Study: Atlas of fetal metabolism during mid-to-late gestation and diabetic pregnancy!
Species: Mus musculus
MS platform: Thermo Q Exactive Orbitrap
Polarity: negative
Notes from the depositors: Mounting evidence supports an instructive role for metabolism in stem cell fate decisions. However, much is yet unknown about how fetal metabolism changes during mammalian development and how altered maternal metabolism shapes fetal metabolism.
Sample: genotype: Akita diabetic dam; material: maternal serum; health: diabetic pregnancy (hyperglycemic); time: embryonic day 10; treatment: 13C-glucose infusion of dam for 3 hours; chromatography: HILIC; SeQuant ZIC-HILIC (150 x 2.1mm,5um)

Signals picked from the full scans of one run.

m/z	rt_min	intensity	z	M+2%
182.9875	21.31	7.2e4	-	-
350.8929	21.31	2.1e4	-	-
182.9981	21.31	2.1e4	-	-
153.9828	21.31	9.3e3	-	-
150.9579	21.31	8.7e3	-	-
198.9481	21.37	1.9e4	-	-
276.9439	21.37	1.0e4	-	-
172.9688	21.43	3.0e5	-	-
154.9706	21.43	4.4e4	-	-
182.9302	21.43	3.6e4	-	-
312.9086	21.43	3.2e4	-	-
276.9249	21.43	2.1e4	-	-
290.9266	21.43	1.8e4	-	-
154.9582	21.48	6.7e4	-	-
174.9728	21.48	1.9e4	-	-
372.9131	21.48	1.1e4	-	-
154.9796	21.48	9.7e3	-	-
166.0759	21.48	9.2e3	-	-
272.9157	21.60	2.9e4	-	-
330.9202	21.60	2.1e4	-	-
304.9192	21.60	1.5e4	-	-
239.9482	21.60	1.0e4	-	-
133.0167	21.60	9.7e3	-	-
182.9351	21.66	8.6e4	-	-
94.9688	21.66	1.6e4	-	-
412.8674	21.66	1.1e4	-	-
174.9654	21.66	9.4e3	-	-
212.9490	21.72	4.2e4	-	-
96.9957	21.72	9.6e3	-	-
192.9745	21.78	3.1e4	-	-
232.9359	21.78	1.4e4	-	-
272.9285	21.78	1.3e4	-	-
122.0231	21.78	1.2e4	-	-
334.0415	21.78	1.1e4	-	-
256.9451	21.84	1.1e4	-	-
99.0184	21.84	9.4e3	-	-
372.8749	21.89	3.5e4	-	-
222.9094	21.89	1.3e4	-	-
83.9926	21.95	1.3e4	-	-
182.9986	21.95	1.2e4	-	-
76.9898	22.01	2.5e4	-	-
114.9847	22.01	1.0e4	-	-
292.9152	22.18	2.3e4	-	-
314.9056	22.18	9.3e3	-	-
370.8907	22.24	1.5e4	-	-
182.9372	22.29	7.7e4	-	-
152.9819	22.35	5.7e4	-	-
243.9794	22.35	3.2e4	-	-
182.9339	22.41	6.8e4	-	-
184.8949	22.41	1.7e4	-	-
122.0343	22.41	1.0e4	-	-
109.0391	22.47	3.6e4	-	-
74.0232	22.47	2.5e4	-	-
136.0499	22.47	2.0e4	-	-
107.0235	22.47	1.2e4	-	-
148.0501	22.47	1.1e4	-	-
213.9495	22.47	8.7e3	-	-
74.9923	22.52	1.4e5	-	-
210.9727	22.52	1.2e4	-	-
270.9399	22.52	8.9e3	-	-
176.9344	22.58	3.0e4	-	-
174.9397	22.58	1.2e4	-	-
97.0391	22.58	1.2e4	-	-
82.0282	22.58	1.0e4	-	-
110.0343	22.58	1.0e4	-	-
346.8750	22.58	9.6e3	-	-
90.9698	22.64	1.3e5	-	-
132.9827	22.64	8.9e4	-	-
114.9500	22.64	4.8e4	-	-
158.9745	22.64	4.2e4	-	-
148.9602	22.64	3.9e4	-	-
133.9835	22.64	2.3e4	-	-
188.9531	22.64	2.2e4	-	-
214.9325	22.64	1.9e4	-	-
173.9760	22.64	1.5e4	-	-
240.9448	22.64	1.3e4	-	-
190.9732	22.64	1.2e4	-	-
245.9764	22.64	1.1e4	-	-
134.0343	22.64	9.1e3	-	-
140.9640	22.69	2.5e5	1	13
180.9567	22.69	1.5e5	1	-
156.9416	22.69	1.2e5	-	-
134.9592	22.69	5.3e4	-	-
172.9749	22.69	5.2e4	-	-
268.0701	22.69	4.6e4	-	-
238.9474	22.69	4.1e4	-	-
134.9803	22.69	2.3e4	-	-
75.9930	22.69	2.2e4	-	-
83.0235	22.69	2.1e4	-	-
152.9695	22.69	2.0e4	-	-
125.0340	22.69	1.9e4	-	-
95.0235	22.69	1.0e4	-	-
246.9287	22.75	9.4e4	1	-
290.0157	22.75	2.0e4	-	-
112.9343	22.75	1.6e4	-	-
330.0077	22.75	1.2e4	-	-
306.8960	22.75	1.0e4	-	-
179.0545	22.80	5.8e4	-	-
106.0394	22.80	3.8e4	-	-
166.0603	22.80	1.2e4	-	-
440.0049	22.80	9.1e3	-	-
325.1827	22.86	2.9e5	1	5
311.1673	22.86	2.8e5	1	-
235.1201	22.86	1.6e5	1	-
284.2663	22.86	1.2e5	-	-
297.1516	22.86	1.0e5	1	-
339.1982	22.86	7.2e4	-	-
221.1532	22.86	6.2e4	-	-
265.1468	22.86	4.4e4	-	-
312.0098	22.86	3.7e4	-	-
253.1434	22.86	3.2e4	-	-
264.1594	22.86	3.2e4	-	-
235.1324	22.86	2.6e4	-	-
207.1376	22.86	2.3e4	-	-
257.2385	22.86	1.7e4	-	-
377.9811	22.86	1.7e4	-	-
207.0105	22.86	1.5e4	-	-
327.9834	22.86	1.2e4	-	-
316.0434	22.86	1.1e4	-	-
520.8072	22.86	9.6e3	-	-
94.9914	22.92	3.5e5	-	-
292.1907	22.92	9.0e4	-	-
276.1956	22.92	3.8e4	-	-
274.1802	22.92	3.0e4	-	-
184.9511	22.92	2.5e4	-	-
291.1989	22.92	2.5e4	-	-
148.9508	22.92	2.1e4	-	-
305.2143	22.92	2.0e4	-	-
277.1832	22.92	1.9e4	-	-
234.1486	22.92	1.9e4	-	-
182.9271	22.92	1.6e4	-	-
361.2582	22.92	1.5e4	-	-
498.8274	22.92	1.3e4	-	-
133.0854	22.92	9.1e3	-	-
406.9004	22.97	1.5e5	1	12
235.1802	22.97	1.1e5	1	-
182.8961	22.97	9.3e4	-	-
189.1301	22.97	7.8e4	-	-
392.8617	22.97	5.3e4	1	-
490.8717	22.97	4.6e4	-	-
174.9531	22.97	4.5e4	-	-
134.9714	22.97	4.3e4	-	-
492.8690	22.97	4.2e4	-	-
194.9386	22.97	3.6e4	-	-
414.8434	22.97	3.6e4	1	-
184.8922	22.97	3.0e4	-	-
94.9542	22.97	2.8e4	-	-
488.8747	22.97	2.7e4	-	-
160.0751	22.97	2.6e4	-	-
226.1798	22.97	2.1e4	-	-
236.1644	22.97	1.9e4	-	-
248.1643	22.97	1.9e4	-	-
94.9818	22.97	1.7e4	-	-
156.9535	22.97	1.6e4	-	-
195.1013	22.97	1.6e4	-	-
510.8733	22.97	1.4e4	-	-
329.2865	22.97	1.3e4	-	-
185.0287	22.97	1.3e4	-	-
388.8900	22.97	1.2e4	-	-
499.1468	22.97	1.0e4	-	-
485.1313	22.97	1.0e4	-	-
525.9709	22.97	9.0e3	-	-
129.0370	22.97	8.8e3	-	-
182.9558	23.02	9.2e4	-	-
232.9233	23.02	8.7e4	-	-
173.9560	23.02	6.6e4	1	-
194.9044	23.02	4.7e4	-	-
184.9339	23.02	3.1e4	-	-
247.1803	23.02	2.9e4	-	-
310.9008	23.02	2.4e4	-	-
133.0641	23.02	2.4e4	-	-
278.1861	23.02	2.2e4	-	-
484.8771	23.02	2.1e4	-	-
436.8250	23.02	1.3e4	-	-
233.9230	23.02	1.3e4	-	-
632.1696	23.02	1.1e4	-	-
292.8900	23.02	9.8e3	-	-
355.0963	23.02	9.5e3	-	-
94.9914	23.08	3.2e5	-	-
182.9872	23.08	8.5e4	-	-
154.9456	23.08	8.0e4	-	-
205.1583	23.08	5.7e4	-	-
233.1897	23.08	4.3e4	-	-
208.9332	23.08	3.0e4	-	-
167.1173	23.08	2.4e4	-	-
219.2093	23.08	1.5e4	-	-
174.9455	23.08	1.5e4	-	-
183.0799	23.08	1.3e4	-	-
210.9303	23.08	1.2e4	-	-
184.9944	23.08	1.2e4	-	-
167.0808	23.08	1.1e4	-	-
172.0964	23.08	1.1e4	-	-
458.8369	23.08	9.5e3	-	-
235.9522	23.13	5.4e4	-	-
248.9720	23.13	4.6e4	-	-
343.0619	23.13	4.3e4	-	-
163.1111	23.13	1.8e4	-	-
313.9296	23.13	1.3e4	-	-
272.8820	23.13	9.3e3	-	-
376.8891	23.13	9.1e3	-	-
220.8858	23.13	9.0e3	-	-
191.0181	23.19	1.6e5	1	-
182.9379	23.19	8.1e4	-	-
329.0288	23.19	2.6e4	-	-
164.0098	23.19	2.2e4	-	-
485.2800	23.19	1.9e4	-	-
127.9465	23.19	1.4e4	-	-
420.8527	23.19	1.2e4	-	-
380.8605	23.19	1.1e4	-	-
132.0286	23.19	9.3e3	-	-
120.0438	23.25	3.4e4	-	-
147.0283	23.25	1.3e4	-	-
121.0642	23.25	9.3e3	-	-
411.0879	23.31	5.9e4	-	-
182.9960	23.31	3.6e4	-	-
184.9516	23.31	2.8e4	-	-
237.1331	23.31	1.2e4	-	-
396.8632	23.31	9.0e3	-	-
432.8968	23.31	8.9e3	-	-
184.9856	23.37	3.8e4	-	-
118.0074	23.37	1.1e4	-	-
213.0654	23.37	1.0e4	-	-
126.9034	23.43	1.3e4	-	-
412.9845	23.43	1.2e4	-	-
357.8824	23.43	1.0e4	-	-
136.0387	23.43	8.8e3	-	-
183.0273	23.49	8.4e4	-	-
95.0033	23.49	2.7e4	-	-
193.0248	23.49	1.1e4	-	-
436.8555	23.49	1.1e4	-	-
136.9897	23.49	1.0e4	-	-
336.8970	23.55	8.3e4	1	16
96.9832	23.55	2.4e4	-	-
412.0896	23.55	1.2e4	-	-
182.9349	23.61	1.1e5	-	-
182.9869	23.61	1.0e5	-	-
182.9918	23.61	8.6e4	-	-
94.9691	23.61	3.3e4	-	-
396.0237	23.61	1.5e4	-	-
166.0447	23.61	1.3e4	-	-
414.8739	23.61	1.3e4	-	-
135.9434	23.67	2.7e5	1	45
114.9346	23.67	6.5e4	-	-
116.9328	23.67	3.4e4	-	-
335.9006	23.67	2.4e4	-	-
94.9821	23.73	1.9e4	-	-
518.8469	23.73	1.1e4	-	-
343.9932	23.79	9.4e4	-	-
94.9888	23.79	3.3e4	-	-
184.9363	23.79	2.6e4	-	-
166.0753	23.79	2.1e4	-	-
79.9554	23.79	2.0e4	-	-
182.9417	23.79	1.5e4	-	-
77.9680	23.79	9.8e3	-	-
121.0643	23.79	8.9e3	-	-
344.0042	23.85	3.4e4	-	-
358.8788	23.85	3.3e4	-	-
139.9365	23.85	1.5e4	-	-
186.9320	23.85	1.0e4	-	-
240.0578	23.85	9.6e3	-	-
271.2267	23.91	9.2e3	-	-
182.9299	23.97	4.6e4	-	-
182.9976	23.97	3.2e4	-	-
182.9460	23.97	2.9e4	-	-
171.4975	23.97	2.2e4	-	-
167.0522	23.97	2.1e4	-	-
165.9956	23.97	1.5e4	-	-
420.8527	23.97	9.9e3	-	-
167.0808	23.97	8.9e3	-	-
185.0257	24.03	3.5e4	-	-
291.1987	24.03	1.0e4	-	-
216.9636	24.03	9.4e3	-	-
183.0292	24.09	1.0e5	-	-
182.9380	24.09	7.4e4	-	-
184.9868	24.09	3.7e4	-	-
182.9791	24.09	3.0e4	-	-
137.0259	24.09	2.4e4	-	-
344.9963	24.09	1.3e4	-	-
166.0314	24.09	1.3e4	-	-
439.8738	24.09	1.1e4	-	-
299.2578	24.09	9.4e3	-	-
280.2058	24.09	8.9e3	-	-
182.9892	24.15	1.1e5	-	-
166.1089	24.15	1.8e4	-	-
184.9776	24.15	1.1e4	-	-
184.9439	24.15	9.5e3	-	-
380.9039	24.21	3.3e4	-	-
185.0277	24.21	2.8e4	-	-
95.0041	24.21	2.3e4	-	-
166.1108	24.21	1.4e4	-	-
101.0592	24.27	4.7e5	-	-
440.8703	24.27	2.3e4	-	-
91.0295	24.27	1.1e4	-	-
110.0595	24.33	9.0e3	-	-
184.9512	24.39	2.9e4	-	-
401.8889	24.39	1.0e4	-	-
502.8444	24.39	1.0e4	-	-
540.8289	24.39	1.0e4	-	-
184.9314	24.45	3.8e4	-	-
101.0592	24.51	4.7e5	-	-
184.9895	24.51	2.5e4	-	-
263.9458	24.51	1.0e4	-	-
139.0748	24.51	9.7e3	-	-
381.9034	24.57	9.2e3	-	-
94.9821	24.69	1.5e4	-	-
309.1700	24.69	9.0e3	-	-
184.9664	24.75	6.0e4	-	-
128.0701	24.75	1.1e4	-	-
253.1433	24.75	9.5e3	-	-
182.8969	24.81	9.1e4	-	-
184.8926	24.81	3.1e4	-	-
379.9073	24.81	1.7e4	-	-
169.0857	24.81	1.6e4	-	-
241.0708	24.81	1.2e4	-	-
480.8625	24.81	1.2e4	-	-
187.1321	24.81	9.3e3	-	-
182.9558	24.87	8.7e4	-	-
248.5804	24.87	1.0e4	-	-
213.1481	24.87	9.7e3	-	-
182.9544	24.93	8.9e4	-	-
182.9973	24.93	3.2e4	-	-
94.9914	24.99	4.2e4	-	-
94.9688	24.99	2.6e4	-	-
166.0287	24.99	2.2e4	-	-
424.9107	24.99	1.1e4	-	-
186.0753	24.99	9.0e3	-	-
223.1325	25.11	9.2e3	-	-
136.0387	25.11	9.1e3	-	-
182.9908	25.17	1.0e5	-	-
280.2058	25.17	8.8e3	-	-
182.9426	25.23	1.8e4	-	-
221.1169	25.29	1.2e4	-	-
101.0591	25.35	4.5e5	-	-
184.9448	25.41	1.1e4	-	-
166.0450	25.47	1.5e4	-	-
462.8522	25.53	8.8e3	-	-
167.0521	25.59	1.9e4	-	-
182.8983	25.65	8.4e4	-	-
183.0301	25.65	7.9e4	-	-
184.8946	25.65	2.7e4	-	-
94.9545	25.65	1.5e4	-	-
261.1120	25.65	1.0e4	-	-
265.0850	25.65	8.9e3	-	-
101.0592	25.71	4.5e5	-	-
94.9689	25.71	2.0e4	-	-
126.0908	25.71	8.8e3	-	-
136.9897	25.82	9.9e3	-	-
115.0497	25.82	9.8e3	-	-
162.0757	25.82	8.9e3	-	-
166.0773	25.88	2.2e4	-	-
184.9418	25.88	1.1e4	-	-
380.8606	25.88	9.0e3	-	-
291.1986	25.88	9.0e3	-	-
99.0061	25.88	8.9e3	-	-
167.0519	25.94	1.5e4	-	-
167.1062	25.94	8.7e3	-	-
182.9543	26.00	7.9e4	-	-
269.1019	26.00	9.6e3	-	-
100.9840	26.18	2.7e5	-	-
182.9336	26.18	5.7e4	-	-
182.9294	26.18	4.5e4	-	-
184.9880	26.18	3.6e4	-	-
99.0067	26.18	8.8e3	-	-
184.9522	26.24	2.8e4	-	-
169.0855	26.24	1.8e4	-	-
194.9045	26.24	1.2e4	-	-
106.0394	26.24	1.2e4	-	-
181.0852	26.30	1.0e4	-	-
183.0276	26.36	1.0e5	-	-
182.9711	26.36	8.5e4	-	-
237.1330	26.41	1.3e4	-	-
100.9840	26.53	2.8e5	-	-
182.9557	26.53	9.4e4	-	-
280.2058	26.53	1.1e4	-	-
95.0040	26.53	1.0e4	-	-
156.0108	26.53	9.1e3	-	-
101.0592	26.59	4.4e5	-	-
184.9672	26.59	6.3e4	-	-
182.9792	26.59	3.4e4	-	-
184.9519	26.59	3.1e4	-	-
167.0521	26.59	1.9e4	-	-
185.0286	26.59	1.6e4	-	-
166.0469	26.59	1.3e4	-	-
184.9762	26.59	1.1e4	-	-
183.0021	26.59	1.0e4	-	-
182.9455	26.71	3.0e4	-	-
166.0596	26.71	1.5e4	-	-
136.9897	26.71	1.1e4	-	-
100.9840	26.82	2.9e5	-	-
167.0521	26.82	2.0e4	-	-
184.9252	26.82	1.2e4	-	-
182.8960	26.95	8.4e4	-	-
184.9515	26.95	2.8e4	-	-
184.8920	26.95	2.6e4	-	-
165.9959	26.95	1.7e4	-	-
184.9359	27.00	1.5e4	-	-
106.0394	27.23	3.8e4	-	-
74.9921	27.29	1.1e4	-	-
100.9839	27.41	3.0e5	-	-
145.9819	27.52	1.1e4	-	-
